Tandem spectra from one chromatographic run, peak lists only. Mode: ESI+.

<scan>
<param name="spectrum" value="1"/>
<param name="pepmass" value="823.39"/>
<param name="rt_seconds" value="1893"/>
<MZ>349.05 497.37 498.25 537.67 653.33 654.29 667.26 683.27 778.83 805.36 821.77 823.35</MZ>
<height>2 1 1 1 5 1 1 1 1 1 1 100</height>
</scan>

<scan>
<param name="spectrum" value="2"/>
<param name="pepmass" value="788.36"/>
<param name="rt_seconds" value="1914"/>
<MZ>464.02 520.05 745.40 768.96 770.36 771.47 788.32</MZ>
<height>1 1 1 1 4 3 100</height>
</scan>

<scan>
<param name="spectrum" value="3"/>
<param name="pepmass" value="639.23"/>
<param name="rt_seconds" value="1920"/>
<MZ>535.15 552.08 561.10 579.10 595.11 621.07</MZ>
<height>27 58 8 24 34 100</height>
</scan>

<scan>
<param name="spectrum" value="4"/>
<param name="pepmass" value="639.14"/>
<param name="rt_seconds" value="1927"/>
<MZ>535.21 551.29 552.16 561.19 579.12 580.07 595.15 621.09 639.14</MZ>
<height>28 8 58 5 22 6 36 100 4</height>
</scan>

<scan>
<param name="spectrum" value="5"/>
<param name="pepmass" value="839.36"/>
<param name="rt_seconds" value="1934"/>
<MZ>365.18 497.19 537.33 583.22 639.25 677.40 680.13 739.21 803.38 839.40</MZ>
<height>3 3 1 1 1 1 1 1 1 100</height>
</scan>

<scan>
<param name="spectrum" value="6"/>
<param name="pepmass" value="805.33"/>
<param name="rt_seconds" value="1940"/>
<MZ>331.15 497.24 549.22 667.19 679.37 693.50 707.21 733.39 745.53 747.42 787.41 805.37</MZ>
<height>2 8 3 1 1 1 1 1 1 1 1 100</height>
</scan>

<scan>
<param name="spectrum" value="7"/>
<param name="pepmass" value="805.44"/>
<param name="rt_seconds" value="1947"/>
<MZ>330.95 475.06 497.29 498.39 538.12 549.25 681.25 693.25 707.31 733.24 747.41 787.34 805.36</MZ>
<height>2 1 6 1 1 1 1 1 2 1 1 1 100</height>
</scan>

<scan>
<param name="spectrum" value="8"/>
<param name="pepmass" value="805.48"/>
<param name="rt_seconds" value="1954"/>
<MZ>331.03 497.22 498.25 536.71 537.79 549.13 681.37 707.27 718.52 759.78 760.51 761.40 786.52 805.30</MZ>
<height>1 5 1 1 1 1 1 2 1 1 1 1 1 100</height>
</scan>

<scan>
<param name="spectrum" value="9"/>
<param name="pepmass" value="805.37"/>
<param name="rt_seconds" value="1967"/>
<MZ>331.09 497.16 498.03 523.35 537.35 549.20 627.29 653.42 667.23 679.42 700.09 707.50 716.38 717.27 718.46 741.39 760.19 772.56 777.59 786.14 787.42 805.37</MZ>
<height>1 4 1 1 1 2 1 3 1 1 1 1 1 2 1 1 1 1 1 1 2 100</height>
</scan>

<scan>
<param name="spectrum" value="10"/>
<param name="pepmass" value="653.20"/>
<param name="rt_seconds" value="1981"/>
<MZ>535.24 551.33 552.14 561.13 566.17 579.15 580.10 609.15 635.07</MZ>
<height>28 12 50 6 6 24 7 40 100</height>
</scan>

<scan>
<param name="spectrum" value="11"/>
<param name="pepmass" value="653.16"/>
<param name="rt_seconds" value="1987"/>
<MZ>535.17 549.22 551.28 552.15 566.15 579.16 607.06 609.16 635.09</MZ>
<height>15 4 6 49 12 19 4 37 100</height>
</scan>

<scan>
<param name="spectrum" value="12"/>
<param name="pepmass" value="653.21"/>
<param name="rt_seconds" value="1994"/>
<MZ>535.22 549.18 551.21 552.16 566.14 579.11 593.09 609.08 635.11</MZ>
<height>21 5 9 39 18 16 6 38 100</height>
</scan>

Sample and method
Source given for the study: six distinct collections of cyanobacteria
Mass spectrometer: LCQ Classic
Preparation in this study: Cyanobacterial extracts fractionated into nine fractions by polarity; LC-MS/MS on an LCQ Classic.
Fraction: H
Data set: Molecular networking as a dereplication strategy-Figure 3
